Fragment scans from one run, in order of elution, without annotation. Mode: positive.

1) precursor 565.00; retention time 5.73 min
91.054:53  93.071:33  105.070:41  109.066:35  119.086:41  136.063:34  237.022:49  255.033:50  539.307:100  553.283:32

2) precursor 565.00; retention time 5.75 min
81.071:59  91.055:80  93.070:72  105.070:96  109.065:59  119.086:61  136.062:60  391.232:100  509.296:90  539.307:62

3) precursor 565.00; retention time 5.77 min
91.054:50  93.070:37  95.049:36  105.070:59  107.086:31  109.065:35  119.086:32  120.081:32  391.231:100  509.294:74

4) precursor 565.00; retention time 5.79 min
79.055:37  91.054:57  93.070:42  95.049:43  105.070:62  109.065:41  119.086:47  131.085:40  391.231:100  509.294:57

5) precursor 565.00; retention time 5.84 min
79.055:34  89.060:65  91.055:60  93.070:33  105.071:52  107.086:34  133.087:65  311.058:31  391.230:100  509.294:35

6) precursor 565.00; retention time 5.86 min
79.055:23  89.060:23  91.055:31  105.070:33  119.086:21  131.086:21  133.087:21  391.231:100  392.233:23  509.296:27

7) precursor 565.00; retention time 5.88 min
79.055:23  91.054:40  93.070:25  105.070:43  107.086:22  109.065:22  119.086:27  120.081:20  133.101:21  391.230:100

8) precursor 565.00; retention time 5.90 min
79.055:31  81.070:29  91.055:48  93.071:33  95.049:32  105.070:57  109.065:44  119.086:29  131.086:30  391.229:100

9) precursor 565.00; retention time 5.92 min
91.055:62  93.071:37  105.070:50  107.086:35  109.065:42  119.086:39  123.081:33  136.062:39  172.087:34  391.231:100

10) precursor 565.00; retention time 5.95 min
91.055:50  95.050:34  103.055:38  105.071:47  145.076:51  170.074:61  172.088:96  198.067:100  243.089:91  391.233:38

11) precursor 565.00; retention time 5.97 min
91.055:34  95.050:26  103.055:43  105.071:27  130.066:24  145.077:47  170.072:63  172.088:100  198.067:99  243.089:86

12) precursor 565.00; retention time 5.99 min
91.055:31  95.049:27  103.055:31  105.071:31  130.065:23  145.077:46  170.072:48  172.088:100  198.068:83  243.089:65

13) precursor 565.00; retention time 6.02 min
89.060:83  91.054:83  95.049:89  105.070:100  133.086:85  151.075:71  172.087:83  198.067:91  243.088:63  553.319:69

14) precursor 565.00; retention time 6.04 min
89.060:95  91.055:92  93.070:59  95.050:91  105.070:93  109.064:61  119.086:61  133.087:100  151.076:76  435.259:82

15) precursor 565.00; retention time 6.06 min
79.055:29  91.055:49  93.071:36  95.050:47  105.070:42  109.065:34  119.086:33  131.086:29  317.193:31  435.257:100

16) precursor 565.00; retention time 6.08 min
79.055:39  91.055:59  93.071:46  95.050:50  105.070:59  109.066:41  119.086:43  317.196:61  435.260:100  553.323:57

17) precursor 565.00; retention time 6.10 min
79.055:56  91.055:83  93.070:71  95.050:88  105.070:91  109.065:62  119.086:65  317.194:100  435.256:83  553.321:71

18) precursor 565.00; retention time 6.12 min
81.070:33  91.055:54  93.070:38  95.050:33  105.070:58  109.066:37  119.086:35  123.081:33  317.193:58  435.256:100

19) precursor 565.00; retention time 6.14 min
91.055:31  93.070:19  95.049:21  105.070:42  109.065:22  131.085:19  135.081:18  317.194:25  435.256:100  436.260:25

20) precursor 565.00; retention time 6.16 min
79.054:23  91.055:42  93.070:27  95.049:25  105.070:52  123.080:22  131.086:21  317.192:22  435.256:100  436.258:22

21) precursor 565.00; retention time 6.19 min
79.054:32  89.060:44  91.055:44  93.069:29  105.070:79  109.065:30  119.085:31  133.086:52  317.191:32  435.255:100

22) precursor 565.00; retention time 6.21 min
79.054:35  89.060:50  91.054:55  93.070:42  95.049:32  105.070:100  109.064:41  119.085:40  133.086:51  435.255:98

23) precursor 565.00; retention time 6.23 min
91.054:76  93.070:56  105.070:100  107.085:47  109.064:48  119.085:47  131.084:43  133.087:44  227.036:40  435.253:53

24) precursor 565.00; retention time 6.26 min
91.054:70  93.069:66  105.069:80  109.065:49  119.085:49  130.066:59  149.024:53  166.064:50  181.030:50  227.037:100

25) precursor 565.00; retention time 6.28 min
91.054:74  93.069:56  95.049:50  105.070:86  119.085:52  130.065:58  149.023:73  181.031:52  227.037:100  479.281:61

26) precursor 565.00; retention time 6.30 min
91.054:47  93.070:38  95.049:34  105.070:39  109.065:34  149.023:33  227.036:45  361.220:45  405.246:31  479.282:100

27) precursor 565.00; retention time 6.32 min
91.054:54  93.070:31  95.050:31  105.070:49  109.065:31  119.086:35  123.080:31  361.219:82  405.246:31  479.284:100

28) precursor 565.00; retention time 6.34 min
89.060:52  91.054:65  93.070:46  95.049:61  105.070:63  109.065:48  119.086:58  133.085:50  361.219:100  479.284:52

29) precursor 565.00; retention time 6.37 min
89.060:45  91.054:47  93.070:34  95.049:30  105.070:48  119.085:31  131.086:31  133.086:44  361.219:58  479.282:100

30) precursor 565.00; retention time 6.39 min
89.060:23  91.054:36  95.050:23  105.070:37  109.065:23  119.086:23  123.081:23  361.220:74  479.283:100  480.289:22

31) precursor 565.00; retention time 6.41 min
91.053:43  93.069:28  95.048:28  105.068:44  109.063:27  119.084:27  131.084:27  149.022:33  361.214:100  479.277:93

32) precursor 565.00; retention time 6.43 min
91.054:39  93.069:28  105.069:35  107.085:23  117.069:22  119.085:24  149.023:28  361.217:100  405.243:25  479.278:78

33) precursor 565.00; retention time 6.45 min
79.054:21  89.059:21  91.054:35  93.070:29  105.069:34  109.063:20  119.085:26  361.217:100  405.242:23  479.279:47

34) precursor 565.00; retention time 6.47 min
89.060:45  91.054:53  93.070:37  105.070:66  109.065:42  119.085:34  131.085:34  133.086:42  145.101:33  361.220:100

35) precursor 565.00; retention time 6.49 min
79.054:56  89.059:84  91.054:78  93.070:57  95.049:63  105.070:84  109.064:71  119.085:55  133.086:90  361.219:100

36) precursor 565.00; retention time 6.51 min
79.054:39  91.054:61  93.070:39  95.049:36  105.070:58  109.064:40  119.085:36  133.086:42  361.218:69  523.307:100

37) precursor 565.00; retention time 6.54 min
81.070:55  91.055:90  93.070:64  95.086:57  105.070:100  109.065:70  119.086:58  131.086:59  405.245:63  523.312:91

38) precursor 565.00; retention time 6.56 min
79.054:37  91.054:60  93.070:46  95.085:37  105.070:70  109.065:47  119.085:41  131.085:42  405.244:58  523.309:100

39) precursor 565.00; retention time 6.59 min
91.054:35  93.070:26  105.070:35  119.085:21  123.080:19  131.085:22  145.101:19  405.245:41  523.307:100  524.309:25

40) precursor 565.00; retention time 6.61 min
89.060:45  91.054:51  93.069:33  105.070:56  109.065:32  119.085:38  121.065:32  133.086:49  405.245:93  523.308:100

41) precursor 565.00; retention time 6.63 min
89.059:47  91.054:56  93.069:41  95.048:38  105.069:72  107.084:38  119.084:42  133.085:44  405.241:88  523.303:100

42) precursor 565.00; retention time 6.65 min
79.054:29  91.054:47  93.069:33  95.049:31  105.069:54  109.064:31  117.069:28  119.085:35  405.243:100  523.306:61

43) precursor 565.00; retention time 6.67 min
91.054:31  93.070:19  95.049:19  105.069:30  117.069:18  119.085:20  131.085:17  283.061:18  405.244:100  406.247:19

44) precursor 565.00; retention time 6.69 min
79.055:16  89.060:19  91.054:23  93.070:20  95.049:16  105.070:30  119.085:19  131.085:15  405.245:100  406.248:18

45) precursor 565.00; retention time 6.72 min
89.060:25  91.054:21  93.070:20  95.049:16  105.070:28  119.086:17  131.085:15  133.086:24  405.246:100  406.250:21

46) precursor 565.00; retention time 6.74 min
89.059:25  91.054:33  93.070:26  95.049:22  105.070:37  109.065:25  119.085:26  145.101:22  405.245:100  519.288:30

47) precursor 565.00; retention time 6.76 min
79.054:26  91.054:41  93.070:26  95.049:30  105.070:49  107.049:34  109.064:29  119.085:28  131.085:28  405.245:100

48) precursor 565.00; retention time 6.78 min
91.055:76  93.070:59  95.049:56  105.070:85  107.049:57  109.065:57  119.086:51  131.085:54  403.229:44  405.247:100

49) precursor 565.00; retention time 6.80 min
79.055:54  91.055:85  93.070:73  95.050:54  105.071:100  107.050:59  107.086:56  109.065:69  119.086:68  131.086:53

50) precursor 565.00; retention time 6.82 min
91.055:69  93.070:48  95.086:42  105.070:68  107.049:44  109.065:47  119.086:51  123.080:44  133.087:54  449.275:100

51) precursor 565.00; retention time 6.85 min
79.054:28  91.054:47  93.070:37  95.049:31  95.086:29  105.070:47  109.065:30  119.086:32  123.080:30  449.273:100

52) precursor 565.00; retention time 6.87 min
91.055:50  93.071:33  95.050:40  105.070:51  119.086:35  215.026:41  230.050:32  331.211:37  342.127:64  449.274:100

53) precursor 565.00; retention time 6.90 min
91.054:23  105.070:23  215.026:28  230.049:23  231.056:16  243.058:24  331.209:21  342.127:40  449.273:100  450.278:21

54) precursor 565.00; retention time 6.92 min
89.060:16  91.055:21  93.070:15  95.049:14  105.070:24  133.085:15  331.209:25  342.125:22  449.273:100  450.276:24

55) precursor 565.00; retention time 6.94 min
81.071:13  89.060:13  91.055:21  93.071:14  105.070:21  109.065:14  119.086:17  331.208:26  449.272:100  450.276:21

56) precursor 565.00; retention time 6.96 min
91.054:32  93.070:23  95.086:18  105.070:36  109.065:18  119.085:23  131.085:19  331.209:36  449.273:100  450.276:27

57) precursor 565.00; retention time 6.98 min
81.070:22  91.054:40  93.070:27  105.070:38  109.065:24  119.086:31  131.085:24  331.209:47  449.273:100  450.275:22

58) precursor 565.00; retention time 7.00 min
91.055:82  93.070:68  105.070:87  109.065:56  117.070:55  119.086:58  131.085:56  145.102:54  331.209:78  449.274:100

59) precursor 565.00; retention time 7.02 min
91.054:74  93.071:59  95.049:45  105.070:73  107.049:47  107.085:48  109.065:43  119.085:50  131.085:45  493.300:100

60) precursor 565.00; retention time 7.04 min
91.054:62  93.070:42  95.049:57  105.070:56  109.065:38  117.070:35  119.085:37  121.065:35  131.086:37  493.299:100

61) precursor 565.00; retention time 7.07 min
79.055:21  91.054:33  93.070:29  95.049:30  95.085:23  105.070:34  109.065:25  119.086:24  493.299:100  494.302:24

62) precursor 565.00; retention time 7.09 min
79.054:19  91.054:26  93.070:19  95.049:19  105.070:26  107.085:16  109.065:18  119.085:18  493.298:100  494.301:24

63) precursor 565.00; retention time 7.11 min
81.070:14  91.054:22  93.070:19  105.070:21  109.065:14  119.085:15  131.085:14  375.236:20  493.299:100  494.302:25

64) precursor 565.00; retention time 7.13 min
81.070:16  91.054:24  93.070:20  95.049:16  95.085:17  105.070:23  119.085:17  375.234:27  493.298:100  494.300:29

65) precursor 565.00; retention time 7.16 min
81.070:27  91.054:39  93.070:36  95.049:30  95.086:26  105.070:40  119.086:29  375.235:75  493.299:100  494.302:25

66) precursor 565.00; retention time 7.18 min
79.055:28  91.054:41  93.071:31  95.049:37  105.070:43  109.065:30  119.086:31  375.235:100  493.299:69  537.324:34

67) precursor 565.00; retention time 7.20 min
91.054:36  93.070:27  95.049:20  105.070:36  109.065:27  119.086:25  131.085:20  375.235:100  376.238:21  537.326:54

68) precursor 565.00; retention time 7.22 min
91.054:30  93.070:22  95.049:24  95.086:19  105.070:33  109.064:24  119.086:23  375.235:100  376.239:20  537.324:47

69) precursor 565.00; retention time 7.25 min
91.054:28  93.070:22  95.049:20  105.070:31  109.064:23  119.085:21  375.234:96  376.236:20  537.323:100  538.325:26

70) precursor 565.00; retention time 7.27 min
91.054:23  93.070:17  95.085:15  105.070:26  107.049:15  109.065:17  119.085:17  375.235:73  537.324:100  538.328:28

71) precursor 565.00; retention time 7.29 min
91.054:27  93.070:23  95.049:21  105.069:30  107.049:19  119.085:20  131.085:19  375.234:47  537.324:100  538.328:23

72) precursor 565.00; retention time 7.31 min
81.070:28  91.054:41  93.070:29  95.049:37  105.070:46  107.049:37  119.085:33  131.085:30  375.233:41  537.323:100

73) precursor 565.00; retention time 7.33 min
91.054:60  93.070:42  95.049:54  105.070:69  107.049:52  119.086:44  373.218:48  419.260:52  463.287:47  537.322:100

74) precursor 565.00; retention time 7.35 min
91.054:64  93.069:46  95.049:54  105.069:66  109.064:45  119.085:47  373.218:50  419.259:100  463.284:47  537.322:49

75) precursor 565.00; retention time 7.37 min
81.070:36  91.054:54  93.070:43  95.049:50  105.069:57  109.064:42  119.085:43  131.085:37  419.260:100  463.285:36

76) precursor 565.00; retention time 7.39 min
81.070:29  91.054:40  93.069:33  95.049:31  95.085:28  105.069:41  109.065:31  119.085:32  123.080:29  419.259:100

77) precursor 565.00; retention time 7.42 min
81.070:16  91.054:23  93.070:18  105.070:23  109.065:15  119.085:17  131.085:14  241.051:17  419.261:100  420.265:23

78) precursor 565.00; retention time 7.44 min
81.070:17  91.054:23  93.070:16  95.049:17  105.070:26  109.065:15  119.086:17  241.051:17  419.260:100  420.264:23

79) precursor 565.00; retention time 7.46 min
81.070:20  91.054:31  93.069:23  95.049:23  105.070:30  109.065:19  119.085:23  131.085:20  419.260:100  420.263:21

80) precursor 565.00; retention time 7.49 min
81.070:25  91.054:45  93.069:35  95.049:29  95.085:26  105.069:45  109.064:24  119.085:28  131.085:28  419.259:100

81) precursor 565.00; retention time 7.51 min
79.054:45  91.054:77  93.070:64  95.049:46  95.086:51  105.070:84  109.065:49  119.085:54  131.085:49  419.260:100

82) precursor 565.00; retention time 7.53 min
91.054:86  93.069:68  95.048:55  95.086:56  105.069:91  109.064:71  119.085:58  121.064:56  419.258:57  463.286:100

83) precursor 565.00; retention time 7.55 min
91.054:56  93.070:53  95.049:35  95.085:40  105.070:55  107.085:33  109.065:40  119.085:38  121.064:38  463.286:100

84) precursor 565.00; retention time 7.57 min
81.070:22  91.054:37  93.070:30  105.070:33  109.064:26  119.085:28  121.065:26  463.287:100  464.290:22  475.249:24

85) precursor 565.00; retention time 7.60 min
91.055:28  93.070:20  95.050:24  105.070:27  109.065:20  119.086:18  123.081:19  131.086:17  463.289:100  464.292:24

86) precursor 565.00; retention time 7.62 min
81.070:12  91.054:21  93.070:17  95.049:23  105.070:22  109.065:14  119.086:16  131.085:13  463.288:100  464.292:24

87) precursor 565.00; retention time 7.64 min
79.055:16  81.070:16  91.055:25  93.070:19  95.050:26  105.070:22  119.085:16  131.086:18  463.289:100  464.292:24

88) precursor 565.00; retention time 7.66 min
81.071:18  91.055:30  93.070:23  95.049:30  95.086:21  97.065:17  105.070:29  119.086:22  463.289:100  464.293:21

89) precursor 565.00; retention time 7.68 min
79.055:33  91.055:46  93.071:41  95.050:49  95.086:35  105.071:49  109.066:34  463.291:100  507.318:41  519.281:50

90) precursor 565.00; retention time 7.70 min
91.055:61  93.070:47  95.050:52  95.086:39  105.070:54  109.066:43  119.086:42  463.290:60  507.317:100  519.281:76

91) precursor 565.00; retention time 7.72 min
81.070:27  91.055:40  93.070:29  95.086:31  105.070:41  109.065:33  119.086:33  123.081:30  131.085:27  507.315:100

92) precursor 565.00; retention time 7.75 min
91.054:25  93.070:21  95.050:21  105.070:28  109.065:20  119.086:21  123.081:22  131.086:21  507.316:100  508.318:27

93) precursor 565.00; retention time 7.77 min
81.070:15  91.055:23  93.070:19  95.049:18  105.070:22  119.086:17  123.081:19  131.086:15  507.315:100  508.318:27

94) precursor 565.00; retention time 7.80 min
91.055:25  93.070:20  95.086:16  105.070:24  109.065:18  119.086:16  123.081:18  507.316:100  508.318:26  563.305:40

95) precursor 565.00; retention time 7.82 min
81.070:25  91.055:33  93.070:25  95.086:25  105.070:32  109.065:23  119.086:26  507.314:100  508.319:28  563.305:44

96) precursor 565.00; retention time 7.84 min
81.070:33  91.055:49  93.070:36  95.050:32  95.086:40  105.070:52  119.086:41  389.250:33  507.314:100  551.341:62

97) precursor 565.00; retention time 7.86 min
81.071:39  91.055:54  93.070:38  105.070:51  107.086:34  119.086:38  131.086:36  389.252:58  507.315:47  551.342:100

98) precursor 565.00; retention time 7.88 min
81.070:34  91.055:44  93.071:28  95.086:27  105.070:44  109.066:29  119.086:34  389.252:57  551.343:100  552.348:31

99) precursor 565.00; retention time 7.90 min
81.070:19  91.055:32  93.070:21  95.049:24  105.070:29  109.065:22  119.086:20  389.252:46  551.341:100  552.344:29

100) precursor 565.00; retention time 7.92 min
81.070:17  91.054:29  93.070:21  95.049:25  105.070:23  109.065:19  117.070:16  389.252:50  551.341:100  552.344:28

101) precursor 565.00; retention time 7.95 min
91.055:36  93.070:28  95.050:25  105.070:30  109.065:24  119.086:22  123.081:21  389.252:73  551.341:100  552.344:31

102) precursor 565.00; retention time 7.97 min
79.055:35  81.070:33  91.054:48  93.070:43  105.070:53  109.065:35  119.085:35  131.086:31  389.251:100  551.342:87

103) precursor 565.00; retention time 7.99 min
91.055:57  93.070:48  95.050:40  95.086:37  105.070:59  107.049:37  109.065:41  119.086:41  389.252:100  551.341:52

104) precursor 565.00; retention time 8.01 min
79.055:52  91.054:82  93.070:73  95.050:62  95.086:55  105.070:91  109.065:63  119.086:64  131.086:61  389.251:100

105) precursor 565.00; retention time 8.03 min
91.055:100  93.071:84  95.050:68  95.086:62  105.070:96  109.065:80  119.086:74  131.086:59  389.253:62  433.278:63

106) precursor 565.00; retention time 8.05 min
81.071:67  91.055:100  93.071:80  95.050:62  95.086:67  105.070:95  109.066:61  119.087:76  123.081:62  433.280:81

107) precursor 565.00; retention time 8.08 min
79.055:47  91.055:74  93.070:57  95.050:45  95.086:53  105.071:82  109.065:49  119.086:55  123.081:45  433.279:100

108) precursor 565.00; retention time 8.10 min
79.055:31  81.071:33  91.055:47  93.071:44  95.086:34  105.071:48  107.086:30  119.086:35  131.086:31  433.279:100

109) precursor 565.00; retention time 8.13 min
81.070:28  91.055:36  93.070:30  95.086:29  105.071:44  107.086:26  119.086:32  123.081:26  131.086:26  433.279:100

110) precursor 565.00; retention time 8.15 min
81.070:27  91.054:38  93.070:33  95.086:29  105.070:42  107.049:24  109.066:24  119.086:28  131.086:24  433.278:100

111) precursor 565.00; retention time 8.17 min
91.054:49  93.070:44  95.086:39  105.070:54  107.049:30  107.086:31  119.086:34  131.085:34  149.059:31  433.277:100

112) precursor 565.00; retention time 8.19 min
81.070:50  91.055:77  93.070:58  95.086:51  105.070:66  109.065:45  119.086:53  131.086:47  149.060:47  433.277:100

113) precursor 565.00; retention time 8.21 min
81.070:63  91.055:100  93.071:82  95.086:73  105.070:88  107.086:60  119.086:74  131.086:59  433.278:88  477.305:85

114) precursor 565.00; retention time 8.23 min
79.055:47  81.071:56  91.055:89  93.070:60  95.050:49  95.086:54  105.071:68  119.086:54  131.086:47  477.307:100

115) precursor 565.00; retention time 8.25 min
79.055:37  81.071:38  91.055:59  93.071:50  95.050:43  95.087:36  105.071:60  107.086:38  119.087:42  477.308:100

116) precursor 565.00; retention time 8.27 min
81.071:34  91.055:48  93.071:39  95.050:51  95.086:32  105.071:46  107.087:29  119.086:33  123.082:32  477.309:100

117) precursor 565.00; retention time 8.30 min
81.071:37  91.055:50  93.071:47  95.050:46  95.086:39  105.070:55  107.086:34  119.086:38  123.081:38  477.307:100

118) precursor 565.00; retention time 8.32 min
81.071:53  91.055:70  93.071:61  95.050:50  95.087:51  105.071:66  107.050:59  119.086:48  123.081:72  477.307:100

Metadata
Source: Actinobacteria
Acquired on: Xevo G2 Q-Tof
Study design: Marine actinobacteria isolate A07A1 was obtained from marine biota and examined for antibiofilm activity.
Method: Xevo G2 Q-Tof
Project: A07A1 Actinobacteria as Antibiofilm
Accession: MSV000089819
